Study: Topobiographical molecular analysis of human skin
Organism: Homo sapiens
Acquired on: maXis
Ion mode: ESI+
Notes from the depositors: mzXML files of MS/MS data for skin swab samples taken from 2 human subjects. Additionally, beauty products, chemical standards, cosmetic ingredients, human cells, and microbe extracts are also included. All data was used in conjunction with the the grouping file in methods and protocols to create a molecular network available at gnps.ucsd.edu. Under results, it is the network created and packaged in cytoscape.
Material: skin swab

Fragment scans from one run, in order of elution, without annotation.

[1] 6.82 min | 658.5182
133.086 7
177.112 4
183.212 3
184.211 2
221.141 4
271.259 4
283.261 4
309.187 2
315.289 8
321.240 2
353.211 2
371.225 2
459.279 3
460.279 2
641.482 33
642.485 8
656.471 2
658.509 100

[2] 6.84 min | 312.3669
97.067 1
149.061 2
168.149 1
193.198 1
203.147 1
219.172 1
219.217 1
222.007 1
224.127 1
282.155 1
295.193 1
310.340 1
312.363 100

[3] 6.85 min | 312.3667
105.037 1
123.080 1
133.098 1
149.022 1
149.062 4
215.173 1
239.152 1
310.132 2
312.362 100

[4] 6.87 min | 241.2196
107.085 22
109.103 23
111.081 13
111.116 18
121.100 19
123.119 20
125.098 22
135.118 37
137.134 13
139.111 20
149.133 25
153.127 24
163.149 12
167.144 15
181.193 17
205.197 100
223.204 34
224.205 22

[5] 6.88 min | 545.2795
109.065 5
111.086 5
142.938 11
159.034 6
201.109 5
214.037 5
217.117 5
239.087 5
283.258 5
309.291 5
331.240 5
371.222 5
400.312 5
401.222 5
441.323 6
465.332 7
480.508 5
545.274 100

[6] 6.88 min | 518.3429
105.035 8
144.106 5
145.124 8
177.092 12
182.005 5
238.157 5
239.149 7
240.170 5
323.091 6
352.178 6
421.353 100
422.356 21
438.380 26
439.370 16
480.490 5
499.386 5
515.358 11
516.369 9

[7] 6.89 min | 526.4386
125.097 6
133.085 19
177.112 12
183.213 4
221.140 14
239.157 9
271.263 6
315.292 8
327.201 48
328.205 13
413.268 6
443.332 50
444.336 30
445.342 7
465.383 5
509.404 100
510.408 34
511.413 14

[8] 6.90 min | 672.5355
107.085 9
115.113 19
147.133 9
173.152 40
175.133 14
180.097 9
231.195 16
249.209 12
284.269 9
289.237 14
290.247 9
291.215 13
443.290 10
655.500 21
656.510 18
670.470 9
670.504 13
672.526 100

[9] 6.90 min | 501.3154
123.047 6
133.086 15
142.063 6
160.122 6
161.117 6
177.112 11
211.089 6
239.151 31
240.150 9
272.270 7
315.285 7
316.292 6
377.337 9
407.348 6
421.352 100
422.356 33
423.356 9
499.368 11

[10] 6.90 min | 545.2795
168.103 5
189.089 4
199.135 5
200.118 4
220.174 4
233.148 5
241.204 5
265.192 5
283.178 4
317.183 4
413.736 5
425.338 5
441.312 5
455.359 4
522.624 5
543.073 5
543.257 6
545.274 100

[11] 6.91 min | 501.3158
97.102 4
105.033 5
107.066 4
133.085 14
141.163 5
143.003 4
177.112 9
183.208 8
221.139 6
239.149 18
240.153 5
241.154 6
266.700 4
271.261 9
272.268 5
377.326 6
421.352 100
422.355 33

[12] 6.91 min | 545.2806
117.091 56
128.084 69
142.937 54
149.018 56
217.120 87
231.203 69
234.139 64
239.084 56
263.170 54
283.265 100
285.222 59
329.204 85
413.344 54
421.345 90
422.354 56
441.327 100
466.414 100
542.265 54

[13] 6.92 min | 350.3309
93.070 7
109.100 8
119.094 9
121.103 8
122.107 9
133.087 27
137.132 7
151.097 100
152.099 28
184.205 8
185.127 7
205.195 7
249.187 11
262.196 7
271.258 7
309.210 7
331.261 25
333.296 31

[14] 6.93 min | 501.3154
117.095 12
133.087 11
134.093 6
183.212 8
227.237 6
228.239 5
239.149 23
241.157 5
241.989 5
271.265 8
272.267 5
415.175 7
421.352 100
422.355 17
423.354 6
424.359 7
498.366 5
499.366 10

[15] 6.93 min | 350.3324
95.085 6
107.071 5
109.100 6
119.087 5
133.085 31
151.097 100
152.102 8
153.091 5
175.140 5
180.984 5
185.221 5
187.150 5
189.163 5
296.034 5
318.125 6
331.266 9
333.300 28
334.303 6

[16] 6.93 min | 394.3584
107.072 9
111.120 6
123.115 6
127.147 5
133.001 5
133.086 23
151.099 7
174.998 5
183.209 9
195.124 100
196.128 7
197.131 5
218.199 5
271.267 8
323.199 5
333.308 5
377.326 77
378.328 22

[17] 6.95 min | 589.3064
133.083 4
142.939 6
151.032 3
166.091 3
199.119 3
239.086 4
266.106 4
289.216 3
318.725 3
377.263 3
469.346 7
470.341 4
485.338 3
510.359 3
510.432 5
541.323 3
587.261 3
589.298 100

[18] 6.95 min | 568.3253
177.113 3
315.288 2
371.227 4
487.360 100
488.365 33
489.366 11
553.432 9
554.434 4

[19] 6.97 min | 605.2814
133.086 11
139.046 6
163.076 11
191.002 7
199.151 6
209.130 6
213.012 6
235.202 6
465.386 8
509.408 22
510.413 8
526.431 68
527.434 28
528.437 10
602.266 8
603.249 9
603.405 16
605.275 100

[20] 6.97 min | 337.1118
132.088 89
135.043 100
151.102 81
156.094 78
165.088 78
269.134 89
299.172 81
317.179 78
323.291 70
335.245 78

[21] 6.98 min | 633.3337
142.939 2
151.037 1
195.059 2
237.072 1
239.087 2
240.085 1
243.120 1
265.103 1
287.148 2
331.172 1
377.259 1
513.376 12
514.381 2
529.374 2
530.373 1
553.367 1
630.247 1
633.326 100

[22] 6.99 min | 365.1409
98.984 4
107.085 4
111.981 4
128.965 4
135.043 4
141.126 3
189.001 4
199.011 3
215.019 3
243.095 6
251.048 15
253.054 4
285.138 6
321.165 5
339.165 8
344.169 4
349.307 4
365.136 100

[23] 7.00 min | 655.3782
188.105 3
265.170 2
531.389 3
570.461 3
571.465 3
572.462 3
575.413 100
576.418 29
577.419 13
578.409 3
645.452 3

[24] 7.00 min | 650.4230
105.072 3
141.116 3
155.132 3
188.103 3
309.179 5
315.287 4
327.761 3
337.108 3
509.401 4
553.434 31
554.436 10
570.458 100
571.460 37
572.462 13
573.467 3
575.411 33
605.986 3
644.948 5

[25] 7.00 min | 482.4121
133.087 8
177.114 7
183.212 3
211.136 3
221.141 4
227.239 6
255.229 3
265.168 4
271.265 8
272.265 4
283.176 30
293.215 3
315.290 5
421.350 5
465.378 100
466.384 21
467.381 6
482.405 21

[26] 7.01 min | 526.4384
131.071 11
151.111 15
177.110 10
183.211 13
209.152 15
221.142 10
227.161 9
271.262 14
313.218 9
315.289 13
316.290 9
327.201 27
328.199 15
360.736 9
509.403 100
510.408 32
511.408 9
526.433 73

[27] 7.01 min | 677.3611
133.084 2
142.940 2
151.034 1
221.076 1
227.236 1
239.087 2
243.118 1
265.105 2
333.237 1
365.136 2
557.402 19
558.404 5
575.415 2
576.413 2
577.414 2
597.456 6
598.464 2
677.352 100

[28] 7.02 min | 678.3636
142.940 6
177.110 4
195.058 5
239.087 9
243.118 4
265.102 7
283.112 6
309.125 5
337.104 6
365.137 5
514.382 4
557.401 76
558.403 30
559.405 8
560.421 4
597.457 14
598.461 5
678.356 100

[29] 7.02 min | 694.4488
133.081 4
197.106 4
221.144 5
266.178 4
272.839 4
309.168 4
409.220 4
416.183 4
481.270 5
597.460 12
598.468 8
614.484 100
614.552 5
615.489 50
616.495 8
619.441 32
646.954 8
688.934 6

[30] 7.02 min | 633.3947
124.081 16
133.083 24
141.114 17
155.102 15
177.116 29
221.144 21
239.082 22
271.257 16
395.233 21
513.378 31
553.433 100
554.434 29
583.397 22
594.898 16
622.945 23
623.438 23
631.240 17
631.428 20

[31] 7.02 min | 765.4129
239.087 8
243.123 4
265.104 5
403.241 5
441.326 3
601.425 3
644.353 4
645.455 22
646.457 11
663.462 8
664.468 14
665.474 14
666.470 3
667.474 3
677.352 5
685.510 9
763.587 3
765.404 100

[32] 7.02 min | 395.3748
107.072 8
117.070 7
131.086 7
133.086 25
145.105 14
147.116 7
149.129 7
159.117 9
177.111 15
183.210 7
187.153 8
195.124 61
196.129 9
241.197 8
271.261 7
377.326 100
378.329 34
380.357 7

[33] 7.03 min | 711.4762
117.089 4
133.088 7
163.030 5
194.131 5
233.070 5
277.089 10
280.155 4
292.725 4
295.193 4
311.287 4
365.145 5
385.245 4
597.461 5
614.483 58
615.484 21
616.497 5
619.438 100
635.415 5

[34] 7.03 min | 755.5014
233.069 3
295.685 3
311.295 3
325.274 3
345.890 3
355.280 4
369.202 3
459.139 3
459.307 3
591.373 3
658.510 100
659.512 50
660.519 12
661.508 3
663.461 77
664.461 3
736.503 3
753.516 3

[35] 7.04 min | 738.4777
134.086 7
146.093 14
175.135 7
211.017 7
223.158 8
271.271 10
297.284 7
309.282 7
341.089 7
355.282 7
395.379 7
641.484 29
642.487 8
658.510 100
659.512 31
660.511 12
663.462 35
699.704 7

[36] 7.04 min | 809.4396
97.065 2
239.145 3
276.159 3
287.152 3
410.238 3
432.341 3
689.476 35
690.485 7
694.408 3
707.493 11
708.496 22
709.496 12
710.504 4
805.522 4
806.545 3
807.012 4
807.529 3
809.429 100

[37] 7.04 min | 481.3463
107.087 7
133.091 8
139.048 7
168.064 7
177.109 16
199.123 7
223.064 9
266.999 10
283.176 20
284.182 9
299.065 8
401.343 8
429.926 7
465.380 27
466.386 10
479.346 8
479.388 8
481.344 100

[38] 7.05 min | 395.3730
105.071 17
109.102 22
125.132 28
133.090 26
133.098 24
145.101 85
147.117 33
159.117 61
173.133 55
177.111 19
185.135 20
195.124 91
199.145 30
213.164 24
261.257 21
275.273 37
377.325 100
378.331 29

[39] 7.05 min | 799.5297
133.086 6
297.184 3
309.276 3
316.167 3
320.319 7
325.272 4
341.238 3
427.212 8
569.285 3
685.530 3
702.536 100
703.540 35
704.543 8
705.537 5
707.492 73
708.489 4
789.956 3
796.541 4

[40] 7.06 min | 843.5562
133.085 5
245.160 3
279.220 4
303.115 4
311.287 3
338.231 3
403.309 3
428.219 3
450.776 4
570.396 4
729.523 4
746.559 100
747.563 52
748.573 6
751.516 56
752.517 9
768.484 5
839.577 3

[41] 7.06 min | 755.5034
117.092 6
199.123 6
214.162 6
231.049 6
262.119 7
281.247 8
302.085 6
323.878 6
327.225 6
405.224 7
421.174 6
461.229 6
541.360 7
615.465 6
658.511 100
659.515 42
663.466 80
664.474 7

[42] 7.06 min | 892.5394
189.056 3
227.200 3
374.154 3
541.415 3
640.337 3
680.418 3
764.670 3
790.591 4
791.586 8
792.593 12
793.588 3
794.567 3
795.545 100
795.788 3
796.549 42
797.549 15
798.536 5
817.609 4

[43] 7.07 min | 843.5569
97.100 5
113.132 4
180.979 7
193.021 5
276.153 5
361.212 5
366.369 5
729.535 5
743.379 5
743.460 5
746.561 100
747.564 35
748.563 7
749.565 11
751.518 66
752.521 11
760.437 5
827.572 5

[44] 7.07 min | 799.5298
175.135 6
193.868 6
227.218 6
303.285 12
315.224 6
320.316 22
341.245 6
400.269 8
403.237 6
405.228 12
699.478 6
702.533 78
703.535 33
704.540 14
705.540 7
707.489 100
708.495 10
723.468 7

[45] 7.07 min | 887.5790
133.090 6
220.065 6
311.292 6
315.228 6
325.268 10
440.277 6
459.284 7
493.344 6
725.341 6
773.555 6
790.587 100
791.590 57
792.596 9
793.590 6
795.542 88
796.549 15
870.526 9
870.586 6

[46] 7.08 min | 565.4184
177.113 14
179.034 9
196.080 10
333.186 10
514.376 47
514.876 16
516.860 23
517.354 20
517.857 12
519.333 24
519.838 10
520.335 15
556.894 31
557.405 13
558.394 10
559.373 18
559.883 10
565.410 100

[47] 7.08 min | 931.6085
117.074 9
245.132 8
371.222 9
375.216 8
391.184 9
407.231 9
427.207 21
472.306 8
575.392 10
834.617 100
835.611 36
836.617 18
839.570 83
840.568 21
894.524 8
914.578 10
915.562 11
919.518 9

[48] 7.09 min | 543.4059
117.093 6
133.090 11
285.281 5
329.311 6
436.776 7
486.336 5
492.366 13
494.838 11
495.833 5
497.313 8
497.823 7
498.320 6
534.885 25
535.388 25
535.884 12
537.362 7
537.864 7
543.398 100

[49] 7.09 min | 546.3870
133.083 20
177.113 14
199.123 11
249.157 12
325.270 13
377.214 11
421.241 12
494.836 11
497.328 19
498.306 11
534.886 35
535.385 40
535.892 16
537.364 23
538.362 17
543.399 94
543.902 100
544.399 35

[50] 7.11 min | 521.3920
133.088 11
143.108 5
177.110 5
209.153 5
221.145 5
414.760 10
457.178 5
470.341 5
473.333 5
504.365 4
512.873 42
513.376 32
513.871 8
515.348 15
515.848 9
516.226 4
516.363 6
521.385 100

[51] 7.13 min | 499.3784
133.086 8
177.113 8
225.230 6
285.280 8
289.161 6
371.788 9
392.749 6
395.219 7
490.860 100
491.358 48
491.864 18
492.360 6
493.335 25
493.836 17
494.343 12
496.337 8
497.362 41
499.371 77

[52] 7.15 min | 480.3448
133.087 20
210.117 16
285.274 12
297.088 15
299.058 15
308.735 13
363.221 15
370.735 18
377.215 12
435.223 13
468.845 56
469.348 62
469.850 20
471.320 100
471.821 61
472.323 22
477.358 58
477.859 71

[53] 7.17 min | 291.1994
90.045 10
103.056 5
105.071 5
118.043 18
123.117 5
131.048 6
133.066 19
134.072 5
161.061 100
161.094 6
162.064 11
163.066 11
178.054 6
179.069 38
180.073 9
217.193 7
262.164 8
267.164 6

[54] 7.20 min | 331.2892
95.087 11
105.033 23
109.103 16
123.118 22
149.061 58
151.153 10
156.184 10
222.225 9
223.107 10
239.236 61
240.242 15
256.927 9
257.246 21
258.181 10
275.266 10
313.274 100
314.277 25
315.273 13

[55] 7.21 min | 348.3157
95.090 8
133.090 14
151.096 21
152.099 9
157.157 9
163.147 8
210.042 9
221.223 9
230.901 8
239.236 37
240.149 10
240.241 20
257.246 10
257.291 8
313.274 100
314.278 28
315.282 9
329.169 10

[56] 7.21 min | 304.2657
113.059 100
193.032 51
271.242 51
275.159 51

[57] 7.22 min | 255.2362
95.087 21
107.087 22
109.103 19
111.081 19
111.117 20
121.101 41
123.118 15
125.096 20
129.089 15
135.117 28
139.113 20
149.133 55
153.127 42
163.148 31
167.144 25
219.210 100
220.214 18
237.223 41

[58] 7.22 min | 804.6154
133.088 8
157.087 5
199.129 5
283.181 4
285.283 6
311.190 4
313.159 5
376.990 5
401.231 4
471.236 52
471.298 6
472.236 14
473.240 9
523.260 4
787.580 7
788.575 9
799.512 5
804.603 100

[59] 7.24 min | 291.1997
89.044 3
90.045 3
102.048 4
103.055 24
105.071 3
116.060 4
118.041 24
119.051 3
129.046 4
133.065 28
134.069 6
160.960 4
161.061 100
162.064 15
163.065 3
179.070 64
180.075 9
205.036 3

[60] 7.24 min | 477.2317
95.087 11
99.081 7
109.099 6
136.075 7
145.052 7
147.119 8
149.098 7
175.153 9
197.131 6
201.182 7
251.047 6
267.220 8
367.340 9
389.173 7
439.281 7
441.316 7
474.231 11
477.225 100

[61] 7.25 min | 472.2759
107.084 57
111.080 59
121.107 33
152.116 35
179.109 38
199.167 100
212.180 32
219.173 94
227.149 43
229.198 37
231.210 35
240.127 37
257.186 44
277.148 33
297.230 43
378.362 33
407.231 33
453.241 37

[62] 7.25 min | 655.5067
127.149 14
133.085 58
168.106 18
177.113 37
221.138 29
241.250 16
261.120 12
265.167 29
269.246 16
283.265 44
284.273 16
285.282 14
317.708 13
329.302 25
459.280 19
611.464 13
652.916 26
655.501 100

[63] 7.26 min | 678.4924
133.086 7
141.116 4
177.116 4
266.171 4
311.293 8
340.997 5
365.144 6
395.193 4
573.001 4
591.189 4
591.359 4
657.521 4
663.709 4
667.184 4
673.249 4
674.536 5
675.537 10
678.486 100

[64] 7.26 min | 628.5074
133.086 14
177.112 8
265.167 10
283.264 26
284.265 10
285.276 6
309.194 5
311.294 13
329.306 10
339.735 5
353.220 6
415.254 13
611.474 54
612.473 19
619.913 7
620.423 7
622.390 6
628.501 100

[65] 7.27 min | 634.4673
105.074 5
117.095 5
133.013 5
177.111 9
188.103 8
220.009 5
289.164 5
305.860 5
324.175 5
409.421 7
413.330 7
437.245 7
481.253 6
527.302 6
627.393 6
630.379 5
631.512 8
634.459 100

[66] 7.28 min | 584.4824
133.084 33
177.112 17
221.141 7
265.161 7
283.266 26
284.265 10
313.289 6
329.301 6
362.188 6
371.226 11
501.374 6
567.444 44
568.452 12
569.449 10
577.727 6
581.370 11
582.436 6
584.474 100

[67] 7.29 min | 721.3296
105.033 82
123.046 33
124.083 27
133.087 73
146.095 24
177.092 100
178.098 38
199.126 75
254.141 24
267.139 23
282.910 23
311.294 27
377.200 73
378.204 30
379.207 26
429.695 25
433.985 23
718.930 27

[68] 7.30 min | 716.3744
105.034 42
111.045 5
123.043 6
133.086 8
177.091 100
178.096 14
201.113 4
311.294 4
377.196 49
378.201 15
379.204 4
505.245 4
524.257 4
577.299 14
578.303 8
699.332 8
700.341 6
716.364 37

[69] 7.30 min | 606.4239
117.088 43
243.146 34
263.153 38
283.264 100
284.263 48
315.245 30
324.196 30
402.291 32
413.320 34
472.371 37
475.327 32
480.224 33
496.285 37
590.315 33
590.822 32
599.704 34
603.312 37
603.372 39

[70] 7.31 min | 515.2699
133.024 14
142.940 23
177.092 25
253.228 15
263.237 16
280.148 17
289.168 16
328.106 17
345.243 18
347.254 17
397.272 22
398.266 16
411.311 23
435.362 22
436.400 18
455.316 26
456.314 14
513.357 100

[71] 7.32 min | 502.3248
93.072 5
98.071 7
106.081 6
112.089 11
141.114 100
142.116 6
153.017 6
187.153 5
193.162 5
227.128 6
232.079 5
293.232 6
313.300 6
351.324 6
390.103 6
426.347 5
459.117 6
499.363 7

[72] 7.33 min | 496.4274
133.086 16
141.164 4
177.112 12
178.114 4
197.228 3
241.251 4
265.166 6
283.175 27
285.277 19
286.282 4
329.304 8
413.322 54
414.328 33
415.329 6
435.368 4
479.394 100
480.397 38
481.400 5

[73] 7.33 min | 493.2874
107.084 4
117.091 4
133.087 11
177.111 10
239.148 5
241.257 5
283.175 21
284.179 3
285.279 14
329.305 8
330.310 3
413.323 100
414.326 25
415.329 4
422.350 3
435.362 3
479.395 94
480.396 16

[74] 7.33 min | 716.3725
95.085 9
105.034 35
117.095 10
121.101 11
123.045 15
141.095 9
155.095 9
177.091 100
178.092 20
233.174 13
286.227 10
311.139 9
311.290 20
319.188 11
358.783 9
377.194 29
505.247 9
711.458 9
